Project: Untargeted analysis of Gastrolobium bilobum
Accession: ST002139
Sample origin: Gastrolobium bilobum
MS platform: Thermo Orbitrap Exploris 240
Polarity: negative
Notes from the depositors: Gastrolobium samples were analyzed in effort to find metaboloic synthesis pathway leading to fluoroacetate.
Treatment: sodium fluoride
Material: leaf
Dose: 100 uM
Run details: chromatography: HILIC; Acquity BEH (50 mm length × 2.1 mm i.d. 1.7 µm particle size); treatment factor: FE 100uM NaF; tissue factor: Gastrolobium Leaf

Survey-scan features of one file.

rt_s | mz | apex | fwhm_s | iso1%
129 | 148.033 | 8.1e4 | 4 | -
129 | 333.042 | 7.5e4 | 2 | -
129 | 117.019 | 6.3e4 | 3 | -
129 | 315.042 | 3.7e5 | 1 | -
129 | 363.024 | 1.9e5 | 1 | -
129 | 439.117 | 1.5e5 | 1 | -
129 | 297.031 | 1.2e5 | 1 | -
129 | 100.934 | 7.8e4 | 3 | -
129 | 167.045 | 6.3e4 | 3 | -
129 | 460.093 | 6.3e4 | 1 | -
129 | 305.062 | 5.4e4 | 1 | -
129 | 323.110 | 3.9e5 | 1 | 11
129 | 135.030 | 2.3e5 | 3 | -
129 | 317.980 | 1.6e5 | 1 | -
129 | 323.073 | 9.8e4 | 1 | -
129 | 507.105 | 9.7e4 | 1 | -
129 | 269.980 | 9.6e4 | 1 | -
129 | 416.092 | 8.1e4 | 1 | -
129 | 189.005 | 6.0e4 | 1 | -
129 | 352.995 | 5.6e4 | 1 | -
129 | 353.069 | 3.6e5 | 1 | -
129 | 216.024 | 2.3e5 | 1 | -
129 | 473.162 | 8.1e4 | 1 | -
129 | 421.056 | 7.1e4 | 1 | -
129 | 267.021 | 1.9e5 | 1 | -
129 | 345.092 | 1.5e5 | 1 | -
129 | 335.008 | 1.0e5 | 1 | -
129 | 204.086 | 6.2e4 | 3 | -
130 | 276.034 | 2.2e5 | 1 | -
130 | 230.971 | 1.1e5 | 2 | -
130 | 68.996 | 9.3e4 | 2 | -
130 | 383.083 | 2.1e5 | 4 | 17
130 | 273.979 | 8.1e4 | 4 | -
130 | 300.081 | 2.1e5 | 1 | -
130 | 174.088 | 1.5e5 | 1 | -
130 | 322.063 | 1.3e5 | 1 | -
130 | 331.984 | 3.1e5 | 1 | -
130 | 254.052 | 2.8e5 | 1 | -
130 | 359.045 | 1.2e5 | 1 | -
130 | 248.922 | 1.2e5 | 1 | -
130 | 231.023 | 1.2e5 | 1 | -
130 | 332.019 | 6.5e4 | 1 | -
130 | 388.876 | 5.9e4 | 2 | -
130 | 355.046 | 5.3e4 | 1 | -
130 | 390.870 | 4.6e5 | 4 | 24
130 | 315.081 | 4.6e5 | 1 | -
130 | 286.974 | 4.0e5 | 1 | -
130 | 338.109 | 2.1e5 | 1 | -
130 | 245.971 | 1.7e5 | 1 | -
130 | 102.056 | 1.6e5 | 1 | -
130 | 203.937 | 1.3e5 | 4 | -
130 | 116.929 | 1.3e5 | 3 | -
130 | 369.000 | 1.3e5 | 1 | -
130 | 182.978 | 1.1e5 | 1 | -
130 | 231.951 | 8.8e4 | 1 | -
130 | 453.074 | 7.8e4 | 1 | -
130 | 128.035 | 4.8e5 | 1 | -
130 | 214.033 | 4.7e5 | 1 | -
130 | 129.019 | 3.6e5 | 4 | -
130 | 337.063 | 3.2e5 | 1 | -
130 | 209.030 | 3.1e5 | 4 | -
130 | 326.109 | 2.0e5 | 1 | -
130 | 182.997 | 1.7e5 | 1 | -
130 | 431.092 | 1.3e5 | 1 | -
130 | 347.019 | 1.1e5 | 1 | -
130 | 408.881 | 8.7e4 | 1 | -
130 | 313.958 | 8.5e4 | 1 | -
130 | 360.091 | 8.0e4 | 1 | -
130 | 319.985 | 5.8e4 | 1 | -
130 | 251.989 | 5.6e4 | 1 | -
131 | 311.110 | 3.7e5 | 2 | -
131 | 236.015 | 2.8e5 | 1 | -
131 | 237.062 | 2.0e5 | 1 | -
131 | 304.003 | 1.1e5 | 1 | -
131 | 209.060 | 6.0e4 | 1 | -
131 | 196.055 | 5.7e4 | 1 | -
131 | 193.035 | 1.1e5 | 1 | -
131 | 278.052 | 7.9e4 | 1 | -
131 | 390.051 | 6.2e4 | 1 | -
131 | 80.002 | 6.1e4 | 2 | -
131 | 329.109 | 5.8e4 | 1 | -
131 | 163.061 | 4.4e5 | 3 | -
131 | 343.046 | 1.8e5 | 1 | -
131 | 401.130 | 1.3e5 | 1 | -
131 | 68.996 | 9.2e4 | 1 | -
131 | 284.099 | 7.3e4 | 1 | -
131 | 381.946 | 7.0e4 | 1 | -
131 | 105.019 | 6.1e4 | 3 | -
131 | 144.923 | 5.5e4 | 4 | -
131 | 367.906 | 8.4e4 | 3 | -
131 | 100.934 | 7.2e4 | 1 | -
131 | 132.868 | 6.6e5 | 2 | -
131 | 227.054 | 7.7e4 | 1 | -
131 | 216.024 | 7.1e4 | 1 | -
131 | 168.989 | 5.6e4 | 7 | -
131 | 96.970 | 5.2e4 | 2 | -
132 | 276.034 | 6.1e5 | 2 | -
132 | 259.044 | 2.7e5 | 2 | 13
132 | 248.960 | 1.9e5 | 2 | -
132 | 155.874 | 5.2e4 | 4 | -
